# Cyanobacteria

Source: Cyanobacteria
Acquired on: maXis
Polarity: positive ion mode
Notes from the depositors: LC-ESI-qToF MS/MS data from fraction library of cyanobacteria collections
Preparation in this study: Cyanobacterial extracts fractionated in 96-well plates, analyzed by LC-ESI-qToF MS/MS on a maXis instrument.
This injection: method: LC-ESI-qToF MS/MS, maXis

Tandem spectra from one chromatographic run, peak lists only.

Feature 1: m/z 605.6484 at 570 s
133.083[22%]
158.965[24%]
251.071[28%]
283.263[24%]
284.822[28%]
293.137[100%]
301.218[22%]
313.270[49%]
337.142[29%]
342.155[22%]
349.162[26%]
350.163[22%]
359.153[24%]
367.173[37%]
398.900[23%]
444.026[23%]
463.258[23%]
603.406[59%]

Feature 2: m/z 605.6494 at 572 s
63.914[6%]
257.245[9%]
293.135[100%]
293.201[9%]
294.138[22%]
313.274[14%]
314.281[10%]
349.164[28%]
350.179[6%]
363.244[6%]
403.952[7%]
405.101[7%]
469.337[6%]
472.961[6%]
536.785[6%]
540.360[6%]
602.378[7%]
603.398[10%]

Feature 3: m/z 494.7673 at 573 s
121.100[63%]
158.965[89%]
161.058[63%]
226.949[85%]
270.313[100%]
288.923[80%]
334.079[60%]
350.176[64%]
380.987[63%]
390.166[70%]
404.208[68%]
440.848[64%]
452.171[60%]
452.310[66%]
452.368[62%]
453.068[64%]
470.574[60%]
484.349[64%]

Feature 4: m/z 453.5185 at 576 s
121.113[82%]
183.126[80%]
197.091[82%]
209.105[69%]
228.880[88%]
308.109[71%]
330.036[94%]
338.938[84%]
341.299[100%]
384.308[69%]
387.259[69%]
400.878[75%]
433.306[86%]
434.201[76%]

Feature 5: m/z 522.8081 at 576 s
197.955[28%]
203.995[30%]
252.874[28%]
270.312[67%]
315.286[34%]
320.855[65%]
371.267[39%]
415.054[35%]
421.336[29%]
436.360[27%]
453.330[100%]
479.313[30%]
484.862[32%]
501.227[35%]
507.331[31%]
514.527[30%]
520.394[35%]
521.308[47%]

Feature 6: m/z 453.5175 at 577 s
107.964[76%]
319.881[51%]
382.944[73%]
385.233[50%]
388.858[62%]
413.271[55%]
426.194[59%]
428.123[49%]
437.225[57%]
450.327[65%]
450.953[62%]
451.216[61%]
451.335[39%]
453.516[100%]

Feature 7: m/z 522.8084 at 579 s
111.048[47%]
163.113[42%]
184.885[42%]
214.156[52%]
247.026[42%]
250.894[48%]
270.319[100%]
270.980[44%]
271.318[54%]
287.066[45%]
311.688[43%]
320.867[49%]
411.312[46%]
431.229[55%]
453.325[44%]
455.260[42%]
458.297[48%]
519.840[47%]

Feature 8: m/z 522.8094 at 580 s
139.036[53%]
184.885[53%]
211.248[55%]
235.175[58%]
240.030[69%]
270.320[53%]
295.119[52%]
320.856[58%]
342.268[63%]
383.177[52%]
385.225[52%]
453.336[73%]
454.378[63%]
480.311[55%]
485.358[100%]
519.567[60%]
520.852[52%]
521.242[53%]

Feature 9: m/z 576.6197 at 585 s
136.007[76%]
158.963[65%]
168.142[63%]
205.059[71%]
210.111[76%]
217.087[63%]
308.878[71%]
311.130[70%]
371.159[65%]
375.932[83%]
425.809[98%]
442.873[81%]
506.354[76%]
507.137[63%]
565.896[63%]
573.355[63%]
573.915[70%]
574.907[100%]

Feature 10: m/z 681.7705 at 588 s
144.100[15%]
236.148[66%]
237.148[21%]
290.088[19%]
293.099[16%]
297.187[16%]
314.272[16%]
370.297[17%]
394.150[15%]
400.400[15%]
446.345[100%]
447.352[74%]
456.359[16%]
466.535[15%]
474.377[42%]
475.381[36%]
476.375[19%]
679.347[17%]

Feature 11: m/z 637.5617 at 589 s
226.948[48%]
430.912[28%]
473.229[21%]
486.210[35%]
487.239[22%]
517.223[21%]
549.297[25%]
559.270[100%]
560.269[53%]
561.279[22%]
587.262[22%]
588.273[36%]
589.263[18%]
609.275[22%]
619.291[56%]
620.305[21%]
621.287[19%]
635.416[27%]

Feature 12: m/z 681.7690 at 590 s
144.101[28%]
155.025[15%]
211.211[15%]
236.147[100%]
271.124[16%]
357.084[16%]
428.335[36%]
446.346[84%]
447.353[25%]
456.374[20%]
474.382[74%]
487.059[16%]
547.725[16%]
613.186[17%]
668.822[18%]
678.518[20%]
679.470[32%]
679.598[15%]
